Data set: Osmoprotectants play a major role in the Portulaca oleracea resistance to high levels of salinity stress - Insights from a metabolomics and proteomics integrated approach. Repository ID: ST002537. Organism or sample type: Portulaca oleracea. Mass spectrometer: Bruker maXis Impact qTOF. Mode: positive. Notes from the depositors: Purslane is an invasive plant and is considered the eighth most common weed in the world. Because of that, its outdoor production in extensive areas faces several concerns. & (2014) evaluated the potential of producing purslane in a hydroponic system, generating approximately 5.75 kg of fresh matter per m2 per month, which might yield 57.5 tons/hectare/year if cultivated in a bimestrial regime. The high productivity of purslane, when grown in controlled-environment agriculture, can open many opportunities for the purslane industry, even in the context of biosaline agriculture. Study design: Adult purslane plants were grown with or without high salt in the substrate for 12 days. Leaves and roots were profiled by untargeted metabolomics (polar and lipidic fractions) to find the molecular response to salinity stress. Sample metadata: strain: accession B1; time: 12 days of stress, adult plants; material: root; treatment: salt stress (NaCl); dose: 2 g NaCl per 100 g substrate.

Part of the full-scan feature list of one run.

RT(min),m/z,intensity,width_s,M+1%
17.69,100.0,9.9e2,3,-
17.72,183.0,2.0e3,15,-
17.72,225.1,1.3e3,3,-
17.73,98.0,2.2e3,5,-
17.73,103.1,1.4e3,3,-
17.73,149.0,1.2e3,7,-
17.74,426.8,1.2e3,4,-
17.75,204.0,2.6e3,15,-
17.75,96.5,1.5e3,5,-
17.77,157.0,1.2e3,2,-
17.78,119.1,1.1e3,6,-
17.80,161.0,1.7e3,8,-
17.81,103.1,1.7e3,3,-
17.83,104.5,1.6e3,3,-
17.83,119.0,1.4e3,4,-
17.83,98.0,1.8e3,3,-
17.85,96.5,1.6e3,6,-
17.87,149.0,2.0e3,10,-
17.88,98.0,1.9e3,3,-
17.88,119.1,1.5e3,7,-
17.92,100.9,1.5e3,3,-
17.93,179.0,1.4e3,3,-
17.93,86.5,1.5e3,2,-
17.94,119.1,1.4e3,3,-
17.95,174.0,1.6e3,4,-
17.96,95.0,1.2e3,3,-
17.99,204.0,2.1e3,21,-
17.99,105.0,1.2e3,2,-
18.03,98.0,1.5e3,6,-
18.08,149.0,2.1e3,8,-
18.13,119.1,1.2e3,3,-
18.15,96.5,1.7e3,8,-
18.19,146.0,2.0e3,2,-
18.23,164.0,1.2e3,3,-
18.27,105.0,1.5e3,4,-
18.30,105.0,1.9e3,5,-
18.32,119.1,1.4e3,5,-
18.32,95.5,1.8e3,2,-
18.32,108.5,1.5e3,4,-
18.33,96.5,1.8e3,8,-
18.43,99.5,1.4e3,3,-
18.45,178.0,1.7e3,8,-
18.48,149.0,2.0e3,30,-
18.48,99.5,1.1e3,3,-
18.48,105.0,1.3e3,6,-
18.50,95.5,1.8e3,2,-
18.50,131.0,1.6e3,10,-
18.51,105.0,1.3e3,6,-
18.54,119.1,2.1e3,6,-
18.58,105.0,1.9e3,3,-
18.73,135.9,1.6e3,7,-
18.73,119.1,1.4e3,2,-
18.74,149.0,2.1e3,18,-
18.79,105.0,1.8e3,17,-
18.79,119.1,1.3e3,3,-
18.82,96.5,1.6e3,4,-
19.00,135.9,1.1e3,3,-
19.05,175.0,1.2e3,2,-
19.10,175.0,1.3e3,3,-
19.12,114.0,1.3e3,3,-
19.13,119.1,1.2e3,5,-
19.15,201.0,1.9e3,5,-
19.15,205.0,1.9e3,11,-
19.17,149.0,1.7e3,23,-
19.27,96.5,1.4e3,5,-
19.28,135.9,1.3e3,4,-
19.29,119.1,1.6e3,8,-
19.30,105.0,1.7e3,13,-
19.31,96.0,1.8e3,25,-
19.38,105.0,2.0e3,7,-
19.42,102.1,2.1e3,10,-
19.44,96.5,1.6e3,2,-
19.48,175.0,1.6e3,2,-
19.49,236.0,1.6e3,11,-
19.51,238.0,1.4e3,9,-
19.54,205.0,1.8e3,11,-
19.54,119.1,1.2e3,4,-
19.55,149.0,1.6e3,6,-
19.55,201.0,1.5e3,3,-
19.63,238.1,1.3e3,2,-
19.64,149.0,1.6e3,2,-
19.66,105.0,2.2e3,34,-
19.68,205.0,1.3e3,2,-
19.70,238.0,1.4e3,3,-
19.73,236.0,1.8e3,7,-
19.77,238.0,1.5e3,2,-
19.83,119.1,1.7e3,8,-
19.90,205.0,1.3e3,12,-
19.90,175.0,1.2e3,6,-
20.06,236.0,1.4e3,2,-
20.09,175.0,1.3e3,2,-
